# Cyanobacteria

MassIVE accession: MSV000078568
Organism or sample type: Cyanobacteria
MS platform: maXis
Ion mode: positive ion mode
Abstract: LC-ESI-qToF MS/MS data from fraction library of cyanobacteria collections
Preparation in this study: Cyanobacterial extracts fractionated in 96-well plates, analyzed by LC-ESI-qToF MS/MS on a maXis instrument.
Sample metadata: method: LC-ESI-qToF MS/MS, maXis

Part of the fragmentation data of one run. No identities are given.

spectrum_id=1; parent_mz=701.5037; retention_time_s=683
701.4950 (100)
699.5217 (17)
698.5205 (14)
641.4745 (15)
630.4743 (12)
432.9284 (11)
430.9191 (20)
403.2218 (11)
362.9249 (10)
226.9493 (13)

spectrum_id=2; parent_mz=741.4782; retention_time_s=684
741.4678 (100)
739.5114 (11)
738.5674 (15)
738.5074 (9)
737.4854 (10)
673.5057 (8)
466.2587 (7)
465.2623 (11)
439.2414 (7)
181.0606 (6)

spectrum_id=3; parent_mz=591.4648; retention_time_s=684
591.4589 (100)
589.4455 (44)
589.3929 (40)
588.4547 (28)
530.4073 (14)
523.3763 (13)
175.1561 (14)
149.1340 (14)
130.1552 (13)
91.0603 (13)

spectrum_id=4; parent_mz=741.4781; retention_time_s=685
741.4691 (100)
739.5103 (10)
738.5023 (7)
737.4962 (8)
674.5046 (3)
673.4995 (10)
657.4462 (3)
465.2600 (3)
440.2462 (3)
439.2397 (4)

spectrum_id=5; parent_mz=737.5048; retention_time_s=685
737.4987 (100)
735.5392 (24)
735.4867 (44)
734.5162 (17)
733.5237 (24)
721.5074 (16)
494.5566 (24)
439.2403 (20)
430.9141 (17)
407.2350 (27)

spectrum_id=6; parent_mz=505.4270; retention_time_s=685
505.4219 (100)
503.4541 (22)
503.4428 (11)
503.4237 (17)
503.4030 (22)
467.3542 (17)
407.3271 (12)
279.2303 (8)
191.0525 (10)
154.1283 (8)

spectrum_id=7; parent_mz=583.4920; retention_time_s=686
583.4841 (100)
581.4611 (64)
581.3632 (16)
580.4763 (19)
567.4940 (12)
563.4594 (12)
370.3152 (11)
257.1397 (12)
167.0692 (11)
142.9359 (11)

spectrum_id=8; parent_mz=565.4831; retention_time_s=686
565.4748 (100)
563.4573 (63)
563.3716 (20)
562.4523 (86)
430.9131 (14)
362.9233 (14)
294.9344 (24)
290.2455 (13)
226.9484 (27)
158.9566 (13)

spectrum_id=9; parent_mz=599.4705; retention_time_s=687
599.4636 (100)
597.4705 (58)
596.4717 (23)
588.4449 (5)
567.4122 (4)
530.4529 (12)
410.3622 (5)
362.9306 (6)
226.9502 (12)
130.0848 (4)

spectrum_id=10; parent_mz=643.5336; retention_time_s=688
643.5286 (100)
641.4775 (20)
640.5169 (1)
600.4984 (1)
599.5018 (2)
487.4093 (1)
235.0910 (1)

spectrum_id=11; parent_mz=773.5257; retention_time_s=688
773.5189 (100)
771.6438 (2)
518.2834 (3)
517.2783 (9)
498.3114 (9)
497.3064 (22)
430.9138 (2)
313.2716 (5)
243.0826 (2)
133.0986 (2)

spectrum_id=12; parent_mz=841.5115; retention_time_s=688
839.5566 (12)
838.6119 (15)
776.5237 (12)
775.5262 (30)
774.5165 (73)
773.5164 (100)
517.2706 (12)
498.3081 (11)
497.3089 (21)
226.9486 (13)

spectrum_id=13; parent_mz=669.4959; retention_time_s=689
669.5006 (100)
667.5117 (42)
667.4310 (14)
666.4548 (14)
655.5358 (11)
621.5484 (13)
613.4839 (24)
611.5086 (15)
465.4248 (14)
273.1912 (14)

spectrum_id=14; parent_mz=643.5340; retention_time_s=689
643.5266 (100)
641.4768 (83)
640.4651 (1)
600.5019 (2)
599.5026 (3)
581.4509 (1)

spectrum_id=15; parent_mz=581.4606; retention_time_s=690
581.4541 (100)
579.4822 (7)
578.4435 (2)
488.4499 (2)
451.3660 (3)
331.2800 (3)
254.2777 (3)
179.0415 (2)
142.9380 (2)
134.0761 (2)

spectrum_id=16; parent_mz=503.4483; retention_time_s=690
503.4420 (100)
501.4320 (11)
501.3764 (7)
501.3398 (16)
471.4239 (6)
456.8584 (6)
301.1945 (7)
266.2971 (6)
150.0933 (5)
133.1054 (6)

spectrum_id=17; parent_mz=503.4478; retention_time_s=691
503.4438 (100)
501.4351 (5)
501.3716 (7)
501.3241 (12)
434.1874 (4)
417.1024 (5)
252.8855 (4)
207.0812 (4)
163.1470 (4)
135.1129 (4)

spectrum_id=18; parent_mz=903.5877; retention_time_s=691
903.5786 (100)
900.6951 (9)
900.5493 (9)
886.5724 (8)
758.5249 (10)
757.5121 (15)
648.3643 (11)
522.5997 (8)
430.9118 (8)
226.9498 (14)

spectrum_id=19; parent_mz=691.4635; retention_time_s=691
691.4587 (55)
689.5765 (18)
689.4969 (100)
688.4549 (9)
687.5381 (9)
627.5181 (8)
564.4811 (8)
265.3041 (8)
173.1469 (9)
162.9412 (8)

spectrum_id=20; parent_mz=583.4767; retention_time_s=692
583.4704 (100)
581.6360 (2)
581.4537 (11)
581.3613 (1)
580.6395 (2)
580.4683 (3)
516.4417 (1)
447.8867 (1)
430.9132 (1)
109.1012 (1)

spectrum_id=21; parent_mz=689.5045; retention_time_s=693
687.5743 (84)
687.5021 (84)
687.4654 (76)
687.4236 (44)
686.5309 (100)
686.4413 (82)
685.4792 (63)
412.6593 (53)
231.1751 (47)
175.1507 (44)

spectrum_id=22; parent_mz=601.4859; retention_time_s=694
601.4780 (100)
599.4673 (68)
598.5042 (15)
597.5006 (5)
556.8892 (6)
349.2322 (7)
286.8585 (7)
255.1176 (5)
117.0536 (6)
105.0667 (5)

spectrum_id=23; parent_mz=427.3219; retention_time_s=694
427.3171 (100)
406.4062 (9)
273.0002 (6)
247.1757 (9)
226.9511 (29)
165.0900 (7)
161.0919 (6)
147.1379 (6)
135.1152 (7)
96.0848 (7)

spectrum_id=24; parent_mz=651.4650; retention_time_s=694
651.4569 (8)
649.4850 (16)
648.4836 (9)
595.4741 (30)
585.4699 (19)
584.4732 (46)
583.4681 (100)
582.4423 (8)
535.4428 (8)
181.0830 (18)

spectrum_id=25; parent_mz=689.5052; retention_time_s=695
687.9310 (96)
687.6456 (52)
687.5658 (68)
687.5014 (79)
687.3795 (69)
686.5537 (100)
669.4943 (53)
495.4601 (51)
485.3845 (64)
457.0287 (62)

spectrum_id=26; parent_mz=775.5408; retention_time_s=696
775.5334 (100)
773.5681 (9)
773.5112 (12)
772.6227 (3)
772.5498 (4)
710.4991 (3)
709.5181 (4)
499.3593 (6)
494.5622 (3)
445.2467 (3)

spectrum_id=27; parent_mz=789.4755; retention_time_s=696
789.4655 (100)
787.5936 (8)
786.6320 (9)
655.4952 (8)
489.2459 (11)
488.2455 (32)
487.2408 (70)
347.1958 (26)
226.9512 (15)
187.0323 (12)

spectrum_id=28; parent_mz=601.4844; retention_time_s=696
601.4798 (61)
599.4662 (100)
599.3692 (11)
598.5131 (27)
597.5093 (8)
447.3075 (10)
345.2000 (16)
236.0944 (9)
226.9500 (13)
159.0322 (8)

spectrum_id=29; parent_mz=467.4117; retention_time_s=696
467.4065 (100)
465.4280 (8)
465.2819 (5)
464.5480 (5)
464.4140 (8)
427.3180 (6)
369.1315 (7)
282.8276 (6)
184.0833 (8)
97.1039 (6)

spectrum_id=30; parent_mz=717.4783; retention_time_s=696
717.4690 (58)
715.5875 (34)
715.5161 (100)
714.5698 (17)
714.4940 (16)
713.5639 (15)
713.4989 (19)
655.4962 (12)
583.4699 (9)
435.2666 (12)

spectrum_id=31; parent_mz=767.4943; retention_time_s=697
767.4872 (100)
765.5690 (4)
765.4937 (2)
698.5853 (2)
483.2708 (2)
466.2571 (6)
465.2594 (18)
439.2458 (3)
226.9509 (2)
141.0532 (5)

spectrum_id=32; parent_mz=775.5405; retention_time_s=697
775.5328 (100)
773.6624 (16)
773.5917 (18)
773.5342 (17)
772.4871 (8)
771.6204 (8)
715.5337 (9)
643.4848 (12)
641.4796 (16)
235.1048 (8)

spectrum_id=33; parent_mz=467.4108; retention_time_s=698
467.4064 (100)
465.4199 (11)
464.4069 (8)
449.3350 (5)
418.9912 (6)
382.3488 (5)
247.2104 (6)
245.2366 (6)
223.1246 (6)
140.9823 (6)

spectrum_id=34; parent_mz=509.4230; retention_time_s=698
509.4176 (100)
507.3746 (12)
506.5683 (8)
492.4779 (7)
474.4673 (8)
467.3444 (12)
465.4025 (7)
268.2627 (7)
254.2793 (6)
250.2553 (8)

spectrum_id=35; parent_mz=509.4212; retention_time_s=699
509.4181 (100)
507.4332 (8)
506.5262 (7)
493.4717 (8)
492.4730 (11)
442.1913 (6)
305.1593 (6)
250.2530 (6)
158.9646 (7)
111.0433 (5)

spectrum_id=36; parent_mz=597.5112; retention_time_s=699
597.5040 (100)
595.7000 (8)
595.4791 (49)
594.5181 (11)
484.2849 (8)
463.4080 (12)
411.3586 (12)
354.2905 (8)
247.8335 (9)
226.9577 (8)

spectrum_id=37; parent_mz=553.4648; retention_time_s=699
553.4592 (100)
551.6254 (26)
551.4518 (23)
551.4023 (12)
551.3531 (14)
550.6366 (17)
550.4581 (9)
550.4220 (10)
254.2842 (11)
123.1209 (9)

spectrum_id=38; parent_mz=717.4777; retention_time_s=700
717.4694 (100)
715.5828 (33)
715.5114 (78)
714.5635 (9)
714.4995 (8)
713.5705 (9)
713.5032 (13)
655.4872 (8)
595.4746 (8)
466.2669 (6)

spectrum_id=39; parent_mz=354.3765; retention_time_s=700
354.3718 (100)
352.2275 (4)
343.8046 (3)
338.3426 (3)
313.3490 (3)
242.2472 (3)
216.9247 (3)
214.2175 (2)
142.1236 (4)
121.0996 (3)

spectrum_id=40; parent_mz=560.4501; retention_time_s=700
560.4440 (100)
558.4560 (11)
557.4763 (7)
557.4388 (12)
556.5981 (6)
492.4279 (6)
465.4443 (9)
393.3901 (6)
193.1246 (6)
177.1717 (6)

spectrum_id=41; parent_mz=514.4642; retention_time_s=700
512.4066 (92)
511.7893 (80)
511.4224 (71)
402.3790 (92)
401.2651 (56)
254.2125 (56)
236.0975 (56)
226.9521 (100)
185.1732 (54)
107.0879 (72)

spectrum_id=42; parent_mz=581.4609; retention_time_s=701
581.4551 (100)
579.4577 (6)
578.4651 (4)
578.4504 (2)
565.4906 (2)
564.4678 (3)
562.4540 (3)
511.4090 (2)
410.3495 (2)
291.2511 (2)

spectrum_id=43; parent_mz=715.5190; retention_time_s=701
715.5115 (100)
713.5598 (18)
713.4984 (29)
713.4189 (8)
712.5407 (11)
711.5416 (9)
711.4918 (9)
656.4956 (7)
655.4883 (25)
647.4577 (10)

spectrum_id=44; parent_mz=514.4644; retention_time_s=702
514.4591 (100)
512.4466 (11)
512.4338 (12)
512.3242 (7)
511.4955 (7)
511.4130 (11)
511.3839 (11)
454.4589 (7)
230.1599 (8)
226.9524 (9)

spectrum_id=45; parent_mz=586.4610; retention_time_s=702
586.4529 (100)
584.4815 (37)
583.4777 (96)
569.5112 (26)
568.5104 (41)
284.2950 (35)
266.2762 (14)
252.2776 (12)
205.0689 (20)
187.0483 (15)

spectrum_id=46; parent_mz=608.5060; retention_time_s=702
608.5006 (100)
606.6420 (11)
606.4879 (21)
605.4785 (18)
605.3541 (8)
551.4271 (8)
435.3521 (8)
434.3238 (9)
353.2837 (8)
229.1284 (8)

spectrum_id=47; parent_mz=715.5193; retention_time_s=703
715.5115 (100)
713.5561 (4)
713.4927 (8)
712.5421 (2)
711.5388 (1)
657.4942 (1)
656.4925 (3)
655.4890 (7)
647.4552 (2)
595.4675 (3)

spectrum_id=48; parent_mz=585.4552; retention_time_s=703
585.4478 (100)
583.4755 (83)
582.4730 (37)
581.4559 (5)
569.5214 (8)
568.5031 (18)
564.4694 (6)
452.3445 (7)
332.2528 (6)
284.2939 (6)

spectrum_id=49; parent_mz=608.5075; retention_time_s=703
608.5035 (100)
606.6525 (23)
606.5052 (37)
606.4681 (15)
605.4982 (16)
605.4301 (13)
541.4621 (14)
464.3941 (11)
336.9333 (10)
263.2015 (10)

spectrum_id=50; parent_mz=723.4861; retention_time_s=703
723.4754 (12)
721.4932 (21)
719.5069 (16)
657.4832 (11)
656.4928 (52)
655.4917 (100)
654.5333 (17)
596.1083 (12)
595.4744 (21)
173.0815 (9)

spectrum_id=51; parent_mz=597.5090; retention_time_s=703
597.5062 (100)
595.4711 (32)
594.4700 (13)
341.2123 (11)
282.2893 (7)
266.2747 (7)
260.0563 (7)
226.9478 (11)
205.0843 (7)
183.0911 (7)

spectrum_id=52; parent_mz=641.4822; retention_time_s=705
641.4749 (100)
639.9804 (3)
639.4980 (10)
637.4641 (2)
576.4573 (2)
575.4827 (3)
573.4906 (3)
487.4016 (3)
471.3705 (3)
235.0970 (3)

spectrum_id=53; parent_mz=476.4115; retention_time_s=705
476.4085 (100)
473.0891 (5)
457.4244 (6)
439.1242 (5)
429.2417 (5)
392.3958 (5)
270.9913 (5)
256.0912 (4)
242.9291 (5)
197.9839 (5)

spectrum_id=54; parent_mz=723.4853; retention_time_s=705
723.4948 (16)
721.4888 (14)
720.5698 (15)
720.5067 (17)
719.4911 (15)
656.4932 (44)
655.4921 (100)
654.5344 (14)
596.4935 (13)
595.4612 (25)

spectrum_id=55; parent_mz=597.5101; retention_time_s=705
597.5046 (100)
595.4750 (45)
594.4846 (7)
594.4252 (7)
576.5035 (7)
533.4688 (11)
487.4124 (7)
275.1517 (6)
226.9580 (7)
211.0959 (6)

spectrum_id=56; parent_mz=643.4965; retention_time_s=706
643.4901 (100)
641.4747 (90)
640.5087 (4)
640.4347 (3)
624.5528 (2)
584.4637 (2)
583.4653 (4)
581.4722 (3)
471.3762 (2)
235.0919 (3)

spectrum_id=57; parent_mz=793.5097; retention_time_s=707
793.5015 (100)
791.5362 (5)
658.5126 (4)
656.4750 (4)
655.4957 (5)
492.2811 (9)
491.2705 (12)
465.2645 (10)
351.2210 (4)
277.1776 (4)

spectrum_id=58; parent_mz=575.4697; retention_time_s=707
575.4633 (100)
573.4486 (57)
573.3954 (13)
572.4655 (20)
560.8176 (11)
537.4570 (8)
471.3935 (9)
436.1138 (9)
390.1713 (9)
319.1640 (10)

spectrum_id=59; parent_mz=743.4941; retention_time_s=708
743.4851 (100)
741.5504 (3)
741.5130 (2)
740.5152 (2)
739.5103 (2)
466.2627 (3)
465.2583 (4)
441.2565 (4)
341.1710 (1)
226.9525 (1)

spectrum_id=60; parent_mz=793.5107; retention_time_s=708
793.5016 (100)
791.5536 (3)
509.2863 (2)
492.2761 (4)
491.2752 (12)
469.2922 (2)
466.2637 (5)
465.2618 (13)
163.0367 (2)
141.0599 (2)
